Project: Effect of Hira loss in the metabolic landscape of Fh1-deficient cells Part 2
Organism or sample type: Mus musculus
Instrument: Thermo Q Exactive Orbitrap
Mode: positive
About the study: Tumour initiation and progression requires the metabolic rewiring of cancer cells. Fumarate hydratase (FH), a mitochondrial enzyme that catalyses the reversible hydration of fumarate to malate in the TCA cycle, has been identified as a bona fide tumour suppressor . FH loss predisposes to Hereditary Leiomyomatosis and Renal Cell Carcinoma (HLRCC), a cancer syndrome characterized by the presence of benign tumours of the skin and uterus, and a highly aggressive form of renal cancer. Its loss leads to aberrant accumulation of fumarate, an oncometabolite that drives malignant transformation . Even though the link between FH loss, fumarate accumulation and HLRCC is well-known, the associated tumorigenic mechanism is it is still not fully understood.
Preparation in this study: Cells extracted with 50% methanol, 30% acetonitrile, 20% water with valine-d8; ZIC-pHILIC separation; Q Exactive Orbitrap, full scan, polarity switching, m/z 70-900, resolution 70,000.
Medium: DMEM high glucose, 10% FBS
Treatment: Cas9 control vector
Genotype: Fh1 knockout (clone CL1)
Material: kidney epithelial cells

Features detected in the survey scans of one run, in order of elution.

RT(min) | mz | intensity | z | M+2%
18.53 | 114.091 | 1.1e6 | - | -
18.53 | 98.984 | 8.1e5 | - | -
18.57 | 168.946 | 1.1e6 | - | -
18.57 | 274.910 | 9.6e5 | - | -
18.57 | 290.884 | 6.4e5 | - | -
18.57 | 318.900 | 4.6e5 | - | -
18.57 | 340.882 | 3.5e5 | - | -
18.57 | 356.856 | 3.0e5 | - | -
18.57 | 334.874 | 2.7e5 | - | -
18.57 | 402.882 | 2.5e5 | - | -
18.57 | 296.918 | 2.5e5 | - | -
18.57 | 396.848 | 2.0e5 | - | -
18.57 | 418.856 | 1.7e5 | - | -
18.57 | 252.928 | 1.6e5 | - | -
18.57 | 380.874 | 1.6e5 | - | -
18.57 | 380.900 | 1.4e5 | - | -
18.57 | 396.874 | 1.3e5 | - | -
18.57 | 464.882 | 1.3e5 | - | -
18.57 | 208.939 | 1.2e5 | - | -
18.59 | 147.168 | 7.1e5 | - | -
18.66 | 144.982 | 3.7e5 | - | -
18.66 | 212.127 | 1.2e5 | - | -
18.68 | 157.170 | 2.6e5 | - | -
18.74 | 242.878 | 2.1e5 | - | -
18.76 | 282.871 | 1.2e5 | - | -
18.78 | 72.081 | 4.9e5 | - | -
18.78 | 212.109 | 1.2e5 | - | -
18.89 | 186.912 | 2.6e5 | - | -
18.91 | 136.076 | 9.9e5 | - | -
18.91 | 266.897 | 1.6e5 | - | -
18.91 | 202.886 | 1.2e5 | - | -
18.96 | 180.904 | 1.9e5 | - | -
18.98 | 831.112 | 1.3e5 | - | -
19.02 | 89.107 | 6.4e5 | - | -
19.02 | 72.081 | 5.5e5 | - | -
19.02 | 204.922 | 1.3e5 | - | -
19.06 | 164.930 | 4.9e5 | - | -
19.06 | 184.073 | 2.7e5 | - | -
19.06 | 226.904 | 2.6e5 | - | -
19.08 | 100.112 | 1.2e5 | - | -
